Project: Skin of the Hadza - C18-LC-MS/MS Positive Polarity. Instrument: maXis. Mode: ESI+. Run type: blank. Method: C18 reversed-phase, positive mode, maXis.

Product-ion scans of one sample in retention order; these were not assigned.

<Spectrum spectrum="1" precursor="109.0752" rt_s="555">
<mzs>78.6508 109.0758</mzs>
<intensities>2 100</intensities>
</Spectrum>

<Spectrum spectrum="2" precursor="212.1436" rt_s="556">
<mzs>107.0539 111.0568 113.0584 119.0573 145.8305 149.0680 157.0716 169.1537 169.9537 173.0965 195.1243 197.1095 212.1445</mzs>
<intensities>2 28 22 2 2 9 20 14 26 22 18 20 100</intensities>
</Spectrum>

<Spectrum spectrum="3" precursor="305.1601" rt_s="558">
<mzs>90.9767 107.9775 113.0605 138.9063 157.1040 158.9660 167.0400 169.9770 185.2137 191.1291 207.1175 244.1513 248.1909 265.1532 280.9173 281.9045 303.1055 303.1574 303.2094 305.1613</mzs>
<intensities>11 13 7 5 7 10 8 8 3 13 5 5 13 9 8 8 9 9 9 100</intensities>
</Spectrum>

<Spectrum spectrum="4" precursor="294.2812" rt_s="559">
<mzs>80.9545 90.9759 131.9678 137.1312 140.0499 155.0548 158.9634 224.8586 226.9508 234.1592 234.8229 235.1338 247.1427 264.0472 294.2821</mzs>
<intensities>17 38 19 20 25 14 89 13 49 20 4 11 28 2 100</intensities>
</Spectrum>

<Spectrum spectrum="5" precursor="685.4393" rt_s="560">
<mzs>220.1787 224.0723 238.9877 239.0800 264.2346 276.2715 282.0748 306.3157 316.1646 321.3185 349.3387 359.0295 378.9248 381.9923 382.1283 390.3571 390.8797 411.2762 416.1045 422.3695 427.1842 434.9403 457.4062 464.7362 468.1671 528.2941 540.7922 552.3332 555.3558 571.8612 644.5729 671.6906 675.7933 683.5019 683.6670 685.4382</mzs>
<intensities>19 19 20 19 22 19 20 19 27 25 25 18 19 29 16 20 22 17 17 18 19 17 24 16 16 25 16 24 20 18 16 35 18 19 19 100</intensities>
</Spectrum>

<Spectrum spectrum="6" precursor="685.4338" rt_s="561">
<mzs>151.0993 158.9661 166.1239 183.0446 200.9550 202.9610 216.9288 224.0717 226.9500 242.8544 251.1439 252.8829 263.2498 272.2742 272.9439 295.0975 334.8510 349.3684 378.8126 407.3304 416.1978 420.8794 422.8845 429.3607 480.2112 481.9163 488.7622 506.9809 511.7912 641.7393 667.6210 681.6359 681.8694 682.3576 682.5861 685.4426</mzs>
<intensities>34 43 36 40 42 37 51 46 47 54 46 35 34 40 38 50 33 33 37 36 52 42 50 42 36 37 34 50 38 41 44 46 37 42 39 100</intensities>
</Spectrum>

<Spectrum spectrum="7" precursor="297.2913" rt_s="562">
<mzs>90.9740 106.9511 125.1291 129.1011 144.0115 146.0106 159.9728 160.0331 161.0231 162.0440 164.9625 178.0438 179.1358 181.1933 182.1929 182.8940 184.8900 185.0812 185.8881 222.1301 227.1511 227.9519 228.9676 229.0579 238.9201 239.1537 252.8734 253.2277 254.3013 267.2422 297.2911</mzs>
<intensities>10 13 6 13 14 9 15 12 17 14 10 14 12 12 24 10 17 8 11 13 9 16 9 13 10 9 12 9 13 10 100</intensities>
</Spectrum>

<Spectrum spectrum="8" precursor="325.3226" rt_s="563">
<mzs>90.9758 97.1033 111.1260 120.9850 126.0337 140.1416 151.1458 158.9653 180.0390 183.1388 184.2004 202.8591 212.1984 219.9133 220.7780 222.0590 224.2062 233.8976 244.0674 252.8197 255.0565 257.8264 258.9321 261.9031 270.1166 279.0909 280.2945 281.9146 282.3198 283.1845 283.3150 285.1384 323.3102 325.3242</mzs>
<intensities>22 9 11 6 15 9 10 12 8 13 7 5 9 7 8 10 11 10 8 6 12 9 7 7 4 12 6 7 8 5 6 6 13 100</intensities>
</Spectrum>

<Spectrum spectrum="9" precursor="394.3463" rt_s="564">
<mzs>80.9473 90.9783 97.0896 107.9651 111.1197 133.0824 134.9998 136.0738 158.9658 165.1617 168.1441 183.1523 184.8919 193.1740 211.1802 224.2062 226.9493 252.1721 256.9684 271.1632 287.2506 291.8788 293.2493 296.2770 322.3171 335.0730 337.2310 349.3275 349.3533 354.2012 363.1247 375.3441 378.2323 378.3406 392.3656 394.3498</mzs>
<intensities>17 11 18 15 13 10 10 10 26 11 13 16 9 13 12 13 12 14 13 10 11 11 10 12 10 13 13 14 10 13 11 13 11 11 33 100</intensities>
</Spectrum>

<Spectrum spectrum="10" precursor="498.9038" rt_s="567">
<mzs>90.9760 119.0855 158.9664 165.0084 191.0439 202.9043 206.9029 210.1212 212.1260 216.9220 223.9919 224.0722 226.9567 230.1424 234.1470 238.1310 242.8493 243.9431 262.9853 286.9171 294.8824 294.9541 296.8796 329.0264 331.9903 339.1505 342.7665 357.1483 362.9542 363.9397 425.3944 431.3239 436.2224 442.1431 497.2378 497.3885</mzs>
<intensities>54 50 58 38 58 59 39 62 67 76 40 39 76 42 41 65 84 49 40 51 52 46 45 49 39 49 63 42 65 47 52 51 42 54 49 100</intensities>
</Spectrum>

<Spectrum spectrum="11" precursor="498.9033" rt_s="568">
<mzs>80.9455 90.9768 117.0935 133.9876 210.1241 218.0861 218.9237 219.1797 226.9501 284.1690 288.0565 305.1650 311.3083 320.8517 344.8863 352.9413 359.2592 362.9237 373.2185 379.7883 388.3269 412.3292 429.1630 430.9276 433.7635 441.3073 450.4727 456.2546 457.1412 469.3637 473.8021 475.3916 496.3777 496.4357 497.2200 497.3906</mzs>
<intensities>19 55 22 18 24 27 27 19 100 18 19 23 18 21 31 21 23 48 20 23 37 19 19 27 24 23 27 22 26 19 23 21 20 19 25 22</intensities>
</Spectrum>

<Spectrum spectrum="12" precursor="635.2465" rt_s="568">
<mzs>124.0859 128.9520 179.0586 187.1044 215.9510 218.9241 226.9503 283.2782 285.1082 298.9798 306.0896 337.9542 346.7793 348.7555 362.9304 363.9338 400.8200 404.9183 405.2024 420.1373 430.9142 469.7859 478.8572 484.9937 496.1965 531.8828 534.1962 563.2288 566.1038 619.2452 632.3278 632.9155 633.4162 633.4523 633.4948 635.2552</mzs>
<intensities>22 22 18 19 25 20 61 19 22 25 21 19 25 21 20 19 25 18 23 20 19 21 18 25 19 21 20 34 25 30 18 20 31 21 28 100</intensities>
</Spectrum>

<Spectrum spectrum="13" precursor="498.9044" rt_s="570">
<mzs>126.1006 132.9861 133.0874 158.9654 191.1785 214.2364 226.9552 227.1331 241.0020 246.1903 256.9619 275.8948 306.8936 308.1418 315.1755 320.8589 321.1367 365.1164 371.1637 371.8793 374.6641 385.1774 412.9835 414.2693 417.1555 429.1094 430.9086 432.9150 433.3702 438.2470 450.9658 452.8297 454.3498 458.3974 467.2941 497.3983</mzs>
<intensities>68 40 46 63 51 46 100 55 50 79 61 54 38 40 38 44 65 47 57 39 42 39 42 47 50 45 50 43 39 48 47 47 39 51 66 53</intensities>
</Spectrum>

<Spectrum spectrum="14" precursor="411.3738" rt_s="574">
<mzs>89.0620 107.9671 125.1024 130.0584 135.0021 139.0891 156.1460 208.8866 216.9286 218.9207 226.9563 227.2161 233.2322 240.1263 252.8829 253.1422 267.1024 286.8363 292.2729 330.2790 331.3002 340.3451 341.3067 344.1187 348.3330 349.3423 350.3092 350.3390 367.1860 367.3651 376.3236 377.3200 393.3542 394.3423 409.0495 409.4178</mzs>
<intensities>66 51 74 42 45 44 47 36 51 60 49 41 52 43 39 58 43 45 52 37 75 38 46 50 40 44 44 42 42 59 100 67 80 49 47 82</intensities>
</Spectrum>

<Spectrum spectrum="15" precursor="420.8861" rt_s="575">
<mzs>82.9451 87.0712 90.9777 129.1011 132.9861 158.9660 185.1677 206.0829 210.1903 216.9269 218.9287 226.8815 226.9561 227.9639 254.2410 269.1339 271.2679 280.2945 284.8113 293.0892 294.9370 315.2990 331.1576 341.2994 345.3553 348.3247 351.9409 365.0138 376.3264 377.3203 378.3173 379.4092 388.3758 418.3299 419.2372 419.2697</mzs>
<intensities>87 61 53 68 57 68 49 40 53 91 79 38 100 36 35 55 31 64 56 60 42 42 64 43 48 56 81 45 57 44 32 66 90 49 48 43</intensities>
</Spectrum>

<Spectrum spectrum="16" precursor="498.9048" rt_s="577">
<mzs>105.0025 134.9836 158.9603 170.9660 184.8864 196.0808 207.0173 220.1727 224.0752 226.9542 228.9615 233.9097 252.8829 255.0755 271.1370 274.1572 275.1754 275.9014 281.0839 283.1677 288.1577 294.9404 362.9299 365.0062 371.1741 374.1601 383.2794 386.9783 430.9151 451.3542 454.8881 458.0739 481.3489 495.8327 496.3027 496.4046</mzs>
<intensities>40 43 31 35 28 35 28 29 32 100 35 26 25 40 38 26 24 26 30 35 31 31 57 32 29 40 24 35 35 29 29 24 24 42 34 26</intensities>
</Spectrum>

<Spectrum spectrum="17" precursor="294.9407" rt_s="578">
<mzs>90.9747 156.0491 158.0223 158.9653 158.9885 160.9681 161.0281 171.1116 181.2040 182.1902 223.2099 226.9569 227.0072 234.1470 235.1246 249.0717 251.1532 252.1310 254.2791 279.0808 293.1028 293.1811 293.2613</mzs>
<intensities>46 26 9 100 19 16 16 11 5 23 2 50 18 18 6 11 21 27 13 17 7 14 18</intensities>
</Spectrum>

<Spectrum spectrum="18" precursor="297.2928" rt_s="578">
<mzs>84.0898 90.9754 97.0994 107.9651 109.0960 111.1155 129.1078 146.9177 158.9613 167.1761 171.0128 183.0554 184.2058 184.8917 198.2247 201.1212 212.1028 213.1030 222.0856 227.9608 234.0192 236.1959 238.1125 238.2138 238.9108 240.0770 240.1540 253.1454 253.2244 254.2878 258.1329 266.1739 294.8960 295.1589 295.2821 297.2921</mzs>
<intensities>16 23 8 13 9 16 14 19 23 20 21 24 16 49 13 21 22 15 17 13 17 16 12 15 9 14 24 7 13 19 14 14 5 17 12 100</intensities>
</Spectrum>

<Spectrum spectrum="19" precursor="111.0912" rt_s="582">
<mzs>100.0127 111.0927</mzs>
<intensities>21 100</intensities>
</Spectrum>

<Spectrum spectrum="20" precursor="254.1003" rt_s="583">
<mzs>106.0175 154.1548 155.0151 170.0962 172.1030 172.2056 184.8928 195.0437 228.1259 239.1137 239.1505 254.0999</mzs>
<intensities>5 39 45 50 100 12 50 52 37 45 38 64</intensities>
</Spectrum>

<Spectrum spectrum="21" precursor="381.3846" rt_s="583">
<mzs>90.9767 107.9630 108.9486 111.1217 123.1133 128.1045 155.1191 163.1544 167.1787 175.0349 224.0871 226.9563 229.0097 241.2274 243.9493 246.0561 250.1711 251.2698 270.1361 275.2809 310.3163 311.2942 311.9646 319.3186 320.3391 321.3148 330.2753 337.3026 337.3240 338.3161 338.3465 338.3785 349.1974 363.3140 364.3266 379.3651</mzs>
<intensities>54 54 43 67 53 45 76 48 57 59 45 43 60 48 46 54 47 45 67 39 64 44 68 54 64 52 47 48 68 62 100 70 63 45 41 74</intensities>
</Spectrum>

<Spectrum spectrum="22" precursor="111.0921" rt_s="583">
<mzs>110.0158 110.0705 111.0547 111.0713 111.0920 111.1259</mzs>
<intensities>9 40 15 15 100 8</intensities>
</Spectrum>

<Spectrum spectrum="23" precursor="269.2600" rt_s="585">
<mzs>88.9251 134.9975 140.0498 174.1050 186.1190 191.0108 193.2071 195.1242 209.2287 211.1223 213.1291 226.1393 226.2579 230.8849 242.1144 244.9533 261.1378 269.2595</mzs>
<intensities>2 24 23 20 21 2 2 5 15 18 9 29 18 18 16 5 35 100</intensities>
</Spectrum>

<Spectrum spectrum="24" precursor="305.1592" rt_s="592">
<mzs>100.9194 169.0398 177.0450 177.1138 189.9735 192.1225 207.1231 212.2244 237.1440 238.9046 244.2164 246.0685 248.1845 257.1232 263.2496 265.0560 301.7672 303.0603 303.1400 303.1746 303.2230 305.1592</mzs>
<intensities>7 3 1 6 4 4 6 3 3 7 5 5 5 6 3 6 3 5 5 5 6 100</intensities>
</Spectrum>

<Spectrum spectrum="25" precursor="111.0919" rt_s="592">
<mzs>100.9554 111.0927</mzs>
<intensities>12 100</intensities>
</Spectrum>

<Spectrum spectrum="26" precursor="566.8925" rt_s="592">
<mzs>90.9748 101.0653 123.0957 124.0881 158.9657 173.0023 190.9174 195.1242 216.9337 226.9527 228.9344 242.9163 247.1488 274.1867 294.9437 295.0974 318.0231 359.1988 362.9283 378.8974 379.9780 404.7381 406.8528 429.3028 430.9182 431.9101 432.9190 432.9728 446.8963 469.3850 486.5140 497.9028 498.9035 499.3796 564.3925 566.8899</mzs>
<intensities>25 12 15 10 27 13 14 11 20 100 13 10 16 12 11 10 12 12 43 10 13 14 10 15 21 11 17 17 10 14 11 10 16 16 12 21</intensities>
</Spectrum>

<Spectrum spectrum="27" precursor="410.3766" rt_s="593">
<mzs>90.9767 108.0382 111.1194 139.1149 154.1301 156.1384 177.1693 182.1553 196.1642 198.9587 210.1845 216.9259 221.1694 224.2061 227.1210 248.1406 252.2351 261.2599 301.2874 337.3282 338.3392 341.2846 345.2333 349.3236 350.3398 362.2915 365.3518 367.3652 372.3163 376.3233 377.3199 377.3588 393.3528 399.7697 408.3372 410.3781</mzs>
<intensities>12 11 20 10 14 12 12 9 11 12 10 18 13 14 9 11 10 9 9 10 25 10 12 13 18 9 12 10 9 47 21 11 10 10 12 100</intensities>
</Spectrum>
